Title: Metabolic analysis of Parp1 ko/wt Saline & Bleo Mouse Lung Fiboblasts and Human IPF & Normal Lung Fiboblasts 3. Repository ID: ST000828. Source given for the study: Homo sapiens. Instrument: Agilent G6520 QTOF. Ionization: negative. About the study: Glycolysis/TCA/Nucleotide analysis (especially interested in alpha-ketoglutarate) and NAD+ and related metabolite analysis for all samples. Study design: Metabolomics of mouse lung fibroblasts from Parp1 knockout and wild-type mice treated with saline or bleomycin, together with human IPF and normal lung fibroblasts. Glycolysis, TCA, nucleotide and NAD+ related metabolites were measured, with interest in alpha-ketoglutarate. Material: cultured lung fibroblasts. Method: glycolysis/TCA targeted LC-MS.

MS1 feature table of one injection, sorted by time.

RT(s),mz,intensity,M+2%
1760,339.030,6.1e2,-
1760,603.955,5.7e2,-
1761,312.170,6.2e2,-
1762,223.019,5.2e2,-
1764,305.016,7.4e2,-
1764,249.974,6.5e2,-
1764,294.179,4.9e2,-
1764,113.021,4.4e2,-
1765,828.987,5.7e2,-
1765,242.178,5.2e2,-
1765,297.153,4.7e2,-
1765,724.486,4.5e2,-
1765,470.258,4.4e2,-
1766,417.073,6.5e2,-
1766,380.980,5.8e2,-
1766,269.246,5.6e2,-
1767,423.088,6.3e2,-
1767,212.931,5.2e2,-
1767,280.977,4.9e2,-
1768,271.157,7.0e2,-
1768,150.936,6.4e2,-
1768,994.030,5.8e2,-
1768,330.972,5.4e2,-
1768,316.064,4.4e2,-
1769,999.016,5.7e2,-
1769,236.175,5.5e2,-
1769,357.929,4.7e2,-
1770,281.246,9.2e2,-
1770,234.923,7.8e2,-
1770,158.082,4.6e2,-
1771,274.051,7.3e2,-
1771,276.934,5.1e2,-
1771,305.249,4.9e2,-
1771,155.944,4.8e2,-
1772,298.998,8.0e2,-
1772,884.003,5.3e2,-
1773,209.935,9.0e2,-
1773,305.018,6.7e2,-
1773,330.976,5.9e2,-
1773,249.158,5.1e2,-
1773,423.094,4.8e2,-
1774,177.042,8.5e2,-
1775,211.065,5.3e2,-
1776,255.825,5.8e2,-
1776,709.941,5.6e2,-
1777,225.082,6.2e2,-
1777,1080.008,5.1e2,-
1777,292.891,4.4e2,-
1778,724.986,4.7e2,-
1779,269.250,6.0e2,-
1779,909.051,5.4e2,-
1779,113.019,4.8e2,-
1780,129.091,8.8e2,-
1782,155.946,4.5e2,-
1783,351.219,5.7e2,-
1783,272.882,4.6e2,-
1784,271.154,8.1e2,-
1784,357.935,6.5e2,-
1784,968.996,6.2e2,-
1784,1005.003,4.7e2,-
1785,209.932,6.8e2,-
1785,294.180,5.0e2,-
1785,1005.021,4.4e2,-
1785,305.247,4.4e2,-
1786,263.051,9.9e2,-
1786,177.038,7.8e2,-
1786,332.913,6.8e2,-
1786,116.072,4.7e2,-
1787,265.147,8.7e2,-
1787,259.920,5.1e2,-
1787,314.903,4.6e2,-
1788,136.891,6.8e2,-
1788,242.215,5.2e2,-
1789,271.084,7.7e2,-
1789,92.927,5.2e2,-
1790,177.042,8.7e2,-
1790,176.986,8.1e2,-
1790,225.078,5.7e2,-
1790,195.029,5.4e2,-
1790,313.906,4.5e2,-
1791,347.008,6.7e2,-
1791,250.037,5.6e2,-
1792,233.926,6.5e2,-
1792,982.285,6.4e2,-
1792,269.245,6.3e2,-
1792,211.061,5.6e2,-
1793,693.969,8.9e2,-
1793,151.049,6.1e2,-
1793,757.982,5.2e2,-
1794,142.022,5.9e2,-
1795,312.171,6.5e2,-
1795,249.973,6.2e2,-
1795,725.506,5.8e2,-
1796,380.987,6.8e2,-
1796,152.933,5.7e2,-
1796,603.961,5.0e2,-
1796,715.979,4.9e2,-
1796,882.018,4.8e2,-
1797,177.038,8.2e2,-
1797,999.026,6.2e2,-
